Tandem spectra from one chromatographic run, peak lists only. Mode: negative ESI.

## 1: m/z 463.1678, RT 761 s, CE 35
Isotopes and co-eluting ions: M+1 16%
very strong [above 70% of base peak]: [334.215	419.324	445.299]
strong [30-70%]: [272.130	401.237]
medium [10-30%]: [215.003	233.146	290.238	316.151	415.314]
weak [below 10%]: [185.061	247.166	254.086]

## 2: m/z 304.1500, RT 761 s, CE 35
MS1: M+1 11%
very strong [above 70% of base peak]: [260.117]
weak [below 10%]: [217.138	286.152]

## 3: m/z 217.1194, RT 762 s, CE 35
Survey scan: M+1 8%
very strong [above 70% of base peak]: [173.032]

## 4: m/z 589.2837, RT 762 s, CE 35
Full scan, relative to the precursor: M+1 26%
very strong [above 70% of base peak]: [571.297]

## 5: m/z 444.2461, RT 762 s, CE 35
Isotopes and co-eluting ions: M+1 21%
very strong [above 70% of base peak]: [256.203	426.250]
medium [10-30%]: [315.307	414.396	427.289]
weak [below 10%]: [187.187	254.220	297.149	298.147	329.409	399.261	400.352]

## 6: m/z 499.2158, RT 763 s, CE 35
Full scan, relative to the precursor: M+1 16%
very strong [above 70% of base peak]: [481.218]
medium [10-30%]: [224.172	238.030	242.210	370.276]
weak [below 10%]: [256.058	291.187	299.320	335.290	353.205	384.317	437.262]

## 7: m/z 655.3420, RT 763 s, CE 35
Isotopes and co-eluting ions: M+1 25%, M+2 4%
very strong [above 70% of base peak]: [637.436	638.390]
medium [10-30%]: [521.368]
weak [below 10%]: [441.345	522.439]

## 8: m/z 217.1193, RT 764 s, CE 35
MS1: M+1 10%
very strong [above 70% of base peak]: [173.025]

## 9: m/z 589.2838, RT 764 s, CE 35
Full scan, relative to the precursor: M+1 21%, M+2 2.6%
very strong [above 70% of base peak]: [571.340]

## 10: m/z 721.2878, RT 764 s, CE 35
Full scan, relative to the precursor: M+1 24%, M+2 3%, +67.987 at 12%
very strong [above 70% of base peak]: [702.371]
strong [30-70%]: [703.340]
medium [10-30%]: [217.211	341.137	383.190	503.098	684.393]
weak [below 10%]: [658.485	676.281	685.291]

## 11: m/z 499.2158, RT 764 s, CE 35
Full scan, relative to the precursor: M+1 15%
very strong [above 70% of base peak]: [481.299]
medium [10-30%]: [224.221	242.117	370.312]
weak [below 10%]: [238.068	256.151	335.327	353.343	384.260]

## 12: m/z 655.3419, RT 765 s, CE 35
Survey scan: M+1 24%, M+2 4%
very strong [above 70% of base peak]: [637.379]
strong [30-70%]: [638.392]
weak [below 10%]: [441.365	521.347	522.406]

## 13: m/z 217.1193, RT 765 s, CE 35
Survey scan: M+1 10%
very strong [above 70% of base peak]: [173.021]

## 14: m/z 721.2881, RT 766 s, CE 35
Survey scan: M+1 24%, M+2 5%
very strong [above 70% of base peak]: [702.391]
strong [30-70%]: [703.407]
medium [10-30%]: [656.602	676.308	684.369]
weak [below 10%]: [245.299	511.220	557.667	559.336	596.458	605.470	666.693	690.576	691.413	704.557]

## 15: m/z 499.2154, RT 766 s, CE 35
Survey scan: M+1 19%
very strong [above 70% of base peak]: [481.258]
medium [10-30%]: [224.111	238.056	242.196	370.304]
weak [below 10%]: [256.116	291.241	335.251	353.285	384.234]

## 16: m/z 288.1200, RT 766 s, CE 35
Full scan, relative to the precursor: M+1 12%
very strong [above 70% of base peak]: [270.118]
medium [10-30%]: [127.960	181.106	198.991]

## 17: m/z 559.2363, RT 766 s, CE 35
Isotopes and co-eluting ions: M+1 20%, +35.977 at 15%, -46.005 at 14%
very strong [above 70% of base peak]: [540.285	541.425]
medium [10-30%]: [217.188	251.256	443.312	515.414	522.221	523.351]
weak [below 10%]: [341.109	429.493	430.297	496.497	497.415	514.308]

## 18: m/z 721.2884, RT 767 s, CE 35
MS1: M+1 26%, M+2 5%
very strong [above 70% of base peak]: [702.305]
strong [30-70%]: [703.365]
medium [10-30%]: [217.020	676.475	684.296]
weak [below 10%]: [341.266	383.283	442.931	486.283	487.362	502.961	511.421	559.591	574.294	606.368	658.396	659.311	677.420]

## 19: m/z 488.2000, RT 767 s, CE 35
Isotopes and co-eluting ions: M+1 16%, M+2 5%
very strong [above 70% of base peak]: [470.215]
strong [30-70%]: [242.120]
medium [10-30%]: [224.033	227.164	373.300	471.240]
weak [below 10%]: [243.104	452.321	453.356]

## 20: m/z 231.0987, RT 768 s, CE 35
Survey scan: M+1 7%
very strong [above 70% of base peak]: [115.955	187.063	213.121]
strong [30-70%]: [195.080]
medium [10-30%]: [114.948]
weak [below 10%]: [169.069]

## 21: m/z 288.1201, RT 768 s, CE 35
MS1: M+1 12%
very strong [above 70% of base peak]: [270.120]
medium [10-30%]: [128.024	180.994	199.036]
weak [below 10%]: [244.205	258.248]

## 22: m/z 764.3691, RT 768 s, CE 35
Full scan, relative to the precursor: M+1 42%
very strong [above 70% of base peak]: [746.425]

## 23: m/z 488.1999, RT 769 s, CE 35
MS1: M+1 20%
very strong [above 70% of base peak]: [470.285]
strong [30-70%]: [242.048]
medium [10-30%]: [224.154	373.332	471.226]
weak [below 10%]: [227.142	243.158	452.187	453.300]

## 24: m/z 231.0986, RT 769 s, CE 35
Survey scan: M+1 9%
very strong [above 70% of base peak]: [115.981	187.085	213.083]
strong [30-70%]: [114.918	195.117]
weak [below 10%]: [169.125]

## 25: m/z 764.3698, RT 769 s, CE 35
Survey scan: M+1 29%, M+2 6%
very strong [above 70% of base peak]: [746.397]

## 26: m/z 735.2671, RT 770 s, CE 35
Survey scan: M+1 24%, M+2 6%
very strong [above 70% of base peak]: [717.534]
strong [30-70%]: [691.285]
medium [10-30%]: [231.162	606.235	620.487	630.494]
weak [below 10%]: [237.963	248.129	433.876	513.320	573.511	581.384	583.434	589.601	595.200	597.153	602.436	673.556	699.555	716.379	718.391]

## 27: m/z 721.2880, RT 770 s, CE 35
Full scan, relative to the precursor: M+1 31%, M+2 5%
very strong [above 70% of base peak]: [703.411]
medium [10-30%]: [383.427	559.469	677.626	685.700	705.517]
weak [below 10%]: [218.205	462.133	486.301	488.349	524.162	557.293	574.288	592.814	607.910	618.472	620.691	657.109	667.647	673.273	678.379	680.139	682.839	691.311	692.740	704.622]

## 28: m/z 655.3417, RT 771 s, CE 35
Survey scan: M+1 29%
very strong [above 70% of base peak]: [637.413]
medium [10-30%]: [521.405]

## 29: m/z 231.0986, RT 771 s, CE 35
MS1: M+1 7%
very strong [above 70% of base peak]: [115.975	187.073	213.118]
strong [30-70%]: [114.925	195.119]
weak [below 10%]: [169.107]

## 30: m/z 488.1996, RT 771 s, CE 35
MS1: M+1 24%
very strong [above 70% of base peak]: [470.184]
strong [30-70%]: [242.053]
medium [10-30%]: [373.228	471.240]
weak [below 10%]: [224.007	227.215	243.074	452.276]

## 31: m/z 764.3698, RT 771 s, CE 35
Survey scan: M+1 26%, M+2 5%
very strong [above 70% of base peak]: [746.399]

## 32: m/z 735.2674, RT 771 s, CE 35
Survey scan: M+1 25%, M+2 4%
very strong [above 70% of base peak]: [716.313	717.375]
strong [30-70%]: [231.139]
medium [10-30%]: [571.356	606.422	619.225	620.435	690.217	691.484	699.360	718.440]
weak [below 10%]: [383.232	384.230	500.185	503.096	588.374	601.189	681.462	698.326	700.312	704.767]

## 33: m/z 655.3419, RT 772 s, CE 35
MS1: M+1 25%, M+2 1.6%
very strong [above 70% of base peak]: [637.379]
medium [10-30%]: [521.333]

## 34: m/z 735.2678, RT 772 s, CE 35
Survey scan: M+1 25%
very strong [above 70% of base peak]: [717.380]
strong [30-70%]: [231.113	716.308]
medium [10-30%]: [606.340	619.269	691.348	699.350	718.395]
weak [below 10%]: [383.131	384.282	500.398	504.354	571.393	589.367	605.182	620.457	698.268]

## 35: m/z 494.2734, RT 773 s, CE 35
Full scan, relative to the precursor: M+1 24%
very strong [above 70% of base peak]: [154.080]
strong [30-70%]: [264.133]
medium [10-30%]: [203.084	211.217	265.207	432.363	450.422	476.359]
weak [below 10%]: [179.118	228.213	282.296	339.099	405.348	475.297]

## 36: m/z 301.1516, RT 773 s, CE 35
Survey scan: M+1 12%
very strong [above 70% of base peak]: [283.162]
strong [30-70%]: [155.111]
medium [10-30%]: [126.975	145.068	167.122	239.224	257.191	265.138]
weak [below 10%]: [128.053]

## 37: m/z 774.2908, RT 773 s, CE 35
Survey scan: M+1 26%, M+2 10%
very strong [above 70% of base peak]: [756.374]
medium [10-30%]: [755.707]
weak [below 10%]: [659.386]

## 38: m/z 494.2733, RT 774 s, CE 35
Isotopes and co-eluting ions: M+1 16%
very strong [above 70% of base peak]: [153.978]
strong [30-70%]: [264.173]
medium [10-30%]: [203.103	211.184	265.198	339.295	432.404	450.420	476.315]
weak [below 10%]: [179.098	282.254	395.299]

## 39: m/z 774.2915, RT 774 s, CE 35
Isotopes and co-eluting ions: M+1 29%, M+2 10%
very strong [above 70% of base peak]: [756.307]
weak [below 10%]: [627.366]

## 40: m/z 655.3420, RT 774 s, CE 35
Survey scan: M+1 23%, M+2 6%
very strong [above 70% of base peak]: [637.383]
weak [below 10%]: [521.397]

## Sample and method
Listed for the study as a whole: food metagenome, blank sample
MS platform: LTQ-FT (Thermo Fisher Scientific)
Run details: food: Natto; organism: food metagenome
Data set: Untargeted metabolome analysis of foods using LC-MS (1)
